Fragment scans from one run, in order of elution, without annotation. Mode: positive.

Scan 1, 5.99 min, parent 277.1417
m/z        intensity
84.960     11
105.070    2
115.037    2
122.019    2
133.065    6
157.049    2
194.936    2
212.946    20
222.959    1
230.957    18
230.977    2
231.060    7
235.963    3
236.067    3
244.780    2
254.077    22
259.116    6
277.142    100

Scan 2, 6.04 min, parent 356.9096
m/z        intensity
90.977     100
220.935    89
288.922    39

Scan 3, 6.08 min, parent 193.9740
m/z        intensity
87.092     6
108.962    12
111.969    48
129.979    24
130.017    19
135.044    24
141.971    12
142.978    7
151.012    15
152.949    13
153.028    84
153.041    22
166.087    7
169.022    21
170.959    16
170.974    22
171.038    100
181.034    11

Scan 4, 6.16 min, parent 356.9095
m/z        intensity
90.977     100
220.935    86
288.922    37

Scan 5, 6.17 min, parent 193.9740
m/z        intensity
82.934     5
98.061     6
108.961    15
111.969    53
129.979    19
130.017    24
135.044    26
141.970    12
142.978    9
148.027    6
151.012    14
152.948    18
153.027    92
153.041    23
169.022    23
170.959    16
170.973    20
171.038    100

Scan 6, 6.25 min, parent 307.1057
m/z        intensity
90.977     9
101.947    2
266.173    4
307.105    100

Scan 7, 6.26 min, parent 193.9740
m/z        intensity
87.092     6
108.961    14
111.969    51
129.979    25
130.017    20
135.044    32
141.970    16
142.978    6
151.012    13
152.948    11
153.027    83
153.040    21
166.087    5
169.022    22
170.958    16
170.973    17
171.038    100
181.034    9

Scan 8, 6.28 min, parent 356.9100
m/z        intensity
90.977     100
220.935    73
288.922    32
289.158    4

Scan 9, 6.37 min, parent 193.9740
m/z        intensity
87.092     7
108.961    19
111.969    58
129.979    24
130.017    24
135.044    28
141.971    16
142.978    9
151.012    16
152.948    12
153.028    82
153.041    28
154.025    5
169.023    17
170.958    18
170.973    21
171.038    100
181.034    9

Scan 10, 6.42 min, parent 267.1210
m/z        intensity
121.102    4
123.080    3
125.140    3
127.100    22
154.110    39
226.069    15
267.121    100

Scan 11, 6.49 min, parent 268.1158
m/z        intensity
90.977     100
92.011     5
97.063     6
108.043    9
136.062    7
153.052    59
154.060    31
158.915    3
158.964    32
176.905    4
227.078    5
268.118    9

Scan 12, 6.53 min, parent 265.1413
m/z        intensity
128.954    3
135.003    14
176.139    2
182.901    2
207.245    2
265.141    100

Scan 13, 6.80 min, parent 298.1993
m/z        intensity
81.019     100
94.027     38
95.035     4
108.042    10
122.058    6
136.073    10
150.089    15
164.105    17
178.120    17
192.136    12
221.175    37
232.929    3
233.932    3
236.162    13
298.199    11

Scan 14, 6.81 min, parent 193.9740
m/z        intensity
87.092     7
108.961    19
111.969    66
129.979    25
130.017    17
135.044    38
141.970    17
142.978    11
151.012    11
152.947    18
153.027    85
153.041    30
166.086    9
169.022    19
170.958    22
170.973    28
171.038    100
181.034    10

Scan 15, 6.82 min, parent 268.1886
m/z        intensity
90.977     76
136.062    4
158.964    21
227.078    6
250.178    93
268.188    100

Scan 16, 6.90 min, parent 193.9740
m/z        intensity
108.962    17
111.969    79
112.007    7
125.965    7
129.979    27
130.017    28
135.044    41
141.971    15
151.012    11
152.948    16
152.995    6
153.027    89
153.041    38
169.023    25
170.958    21
170.974    21
171.038    100
181.034    7

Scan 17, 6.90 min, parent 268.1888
m/z        intensity
90.977     65
158.965    20
227.078    3
250.178    83
268.188    100

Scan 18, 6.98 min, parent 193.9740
m/z        intensity
87.092     7
108.962    16
111.969    57
129.979    23
130.017    25
135.044    35
141.971    10
142.978    11
151.012    8
152.948    16
153.028    81
153.041    29
154.025    4
169.022    21
170.959    18
170.973    18
171.038    100
181.034    7

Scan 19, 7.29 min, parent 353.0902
m/z        intensity
80.949     38
84.960     20
90.977     100
107.888    20
120.132    18
123.042    21
231.870    19
279.159    25
288.928    34
353.093    94

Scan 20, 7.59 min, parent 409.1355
m/z        intensity
90.977     5
163.942    5
165.209    4
211.879    5
273.144    41
323.100    77
349.116    5
409.133    100

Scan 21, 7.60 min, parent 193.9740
m/z        intensity
108.962    14
111.969    70
129.979    37
130.017    29
135.044    41
141.971    12
142.979    7
151.012    13
152.948    21
153.028    86
153.041    44
154.026    8
155.975    8
169.023    21
170.958    22
170.973    28
171.038    100
181.033    8

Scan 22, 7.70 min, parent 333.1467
m/z        intensity
243.127    19
261.137    7
269.106    31
287.117    100
292.122    5
305.127    9
310.132    6

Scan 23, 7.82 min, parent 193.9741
m/z        intensity
82.934     7
108.961    20
111.969    74
129.979    30
130.017    33
135.044    45
141.970    16
142.977    7
148.112    8
151.012    13
152.948    16
153.027    91
153.041    47
169.022    18
170.958    20
170.973    27
171.038    100
181.034    14

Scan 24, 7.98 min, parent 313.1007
m/z        intensity
84.960     4
174.092    2
174.900    4
182.061    2
183.068    5
192.911    6
210.922    3
213.024    30
214.032    13
215.041    3
220.906    4
231.035    10
235.087    8
248.900    13
265.133    10
266.911    8
296.098    3
313.101    100

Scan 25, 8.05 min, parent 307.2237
m/z        intensity
90.977     11
249.157    4
249.183    73
307.224    100

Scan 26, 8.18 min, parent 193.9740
m/z        intensity
108.961    25
111.969    87
129.979    45
130.017    32
135.044    58
141.971    18
142.979    15
148.027    13
151.012    17
152.948    24
153.028    88
153.041    62
154.025    10
169.022    23
170.958    27
170.973    30
171.038    100
181.033    11

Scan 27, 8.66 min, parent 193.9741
m/z        intensity
98.061     11
107.960    9
108.962    28
111.969    85
129.979    42
130.017    40
135.044    65
141.971    16
142.978    19
151.012    12
152.948    20
153.027    80
153.041    57
154.025    9
169.022    14
170.958    28
170.973    23
171.038    100

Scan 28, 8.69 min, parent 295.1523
m/z        intensity
90.977     63
109.102    2
158.964    31
193.122    4
221.117    7
226.952    7
239.089    5
239.128    4
277.216    4
295.152    100

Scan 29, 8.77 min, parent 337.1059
m/z        intensity
90.978     2
200.001    2
249.184    2
337.106    100

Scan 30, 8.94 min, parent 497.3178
m/z        intensity
83.086     5
95.086     3
97.102     5
98.985     42
111.117    5
155.010    100
173.021    15
229.047    12
361.232    25

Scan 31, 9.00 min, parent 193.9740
m/z        intensity
102.022    7
108.961    15
111.969    100
129.979    32
130.017    36
135.044    51
141.971    15
151.012    7
152.948    16
153.027    61
153.041    65
154.025    10
155.975    8
169.022    11
170.959    18
170.973    20
171.038    58
181.035    7

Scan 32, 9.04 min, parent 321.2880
m/z        intensity
263.200    2
303.140    3
321.288    100

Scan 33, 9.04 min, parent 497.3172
m/z        intensity
81.071     3
83.086     4
95.086     4
97.102     5
98.985     50
111.118    4
155.010    100
173.021    11
229.047    14
361.232    3

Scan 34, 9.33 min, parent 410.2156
m/z        intensity
82.040     4
95.047     8
97.063     6
123.042    14
151.073    62
153.052    100
154.060    61
155.031    4
167.068    9
168.076    10
182.092    33
197.079    7
200.066    4
214.081    6
282.144    9
311.147    7
312.154    4
314.133    4

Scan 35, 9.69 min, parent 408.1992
m/z        intensity
90.977     3
123.042    64
151.037    16
151.073    100
167.068    3
179.068    6
180.076    17
208.107    24
236.139    8
280.128    7
312.119    4
355.264    3
408.197    3

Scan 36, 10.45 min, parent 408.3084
m/z        intensity
81.019     89
94.027     35
108.042    9
122.058    7
136.073    11
150.089    15
164.105    17
178.120    16
192.136    13
206.152    13
220.167    5
221.175    32
236.162    9
248.162    10
250.178    100
266.173    29
362.301    4
406.293    6

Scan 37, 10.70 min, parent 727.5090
m/z        intensity
256.133    33
284.128    100
286.144    54
302.139    67
312.123    30
314.139    19
330.134    90
332.149    24
348.144    47
358.130    22
358.201    26
376.139    73
386.196    42
394.150    84
404.207    40
450.212    48
460.269    30
506.276    37

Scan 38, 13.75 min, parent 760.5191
m/z        intensity
148.004    100
395.257    5
484.249    5
502.261    26
520.271    12

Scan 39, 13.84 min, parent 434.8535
m/z        intensity
90.977     100
220.935    82
288.922    35

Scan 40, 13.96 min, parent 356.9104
m/z        intensity
90.977     100
220.935    78
287.885    18
288.922    37

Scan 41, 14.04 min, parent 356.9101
m/z        intensity
90.977     100
220.935    86
287.885    8
288.922    34

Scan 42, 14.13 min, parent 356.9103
m/z        intensity
90.977     100
220.935    86
287.886    5
288.922    40

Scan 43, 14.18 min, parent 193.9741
m/z        intensity
87.092     5
98.060     4
111.969    5
135.044    4
141.970    11
142.978    6
151.012    12
153.027    94
169.022    23
170.958    5
170.973    15
171.038    100
181.034    8

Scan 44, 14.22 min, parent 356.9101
m/z        intensity
90.977     100
220.935    79
287.885    4
288.922    42

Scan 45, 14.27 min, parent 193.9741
m/z        intensity
82.934     5
87.092     5
98.060     4
108.962    4
111.969    4
135.044    4
141.971    13
142.978    7
151.012    12
152.949    4
153.027    91
155.007    3
169.022    18
170.958    3
170.973    23
171.038    100
181.034    6

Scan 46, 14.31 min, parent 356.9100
m/z        intensity
90.977     100
220.935    93
288.922    38

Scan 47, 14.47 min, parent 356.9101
m/z        intensity
90.977     100
220.935    87
288.922    38

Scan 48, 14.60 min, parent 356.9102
m/z        intensity
90.977     100
220.935    89
288.922    39

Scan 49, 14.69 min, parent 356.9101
m/z        intensity
90.977     100
220.935    74
288.922    38

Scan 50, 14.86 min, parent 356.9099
m/z        intensity
90.977     100
220.935    80
288.922    33

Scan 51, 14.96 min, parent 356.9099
m/z        intensity
90.977     100
220.935    74
288.922    32

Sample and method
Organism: Mus musculus
Instrument: Q Exactive
Preparation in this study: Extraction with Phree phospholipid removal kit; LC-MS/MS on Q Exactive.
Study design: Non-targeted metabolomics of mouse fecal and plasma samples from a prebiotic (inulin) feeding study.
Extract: Phree phospholipid removal kit
Treatment: inulin prebiotic
Title: Plasma and Fecal Samples
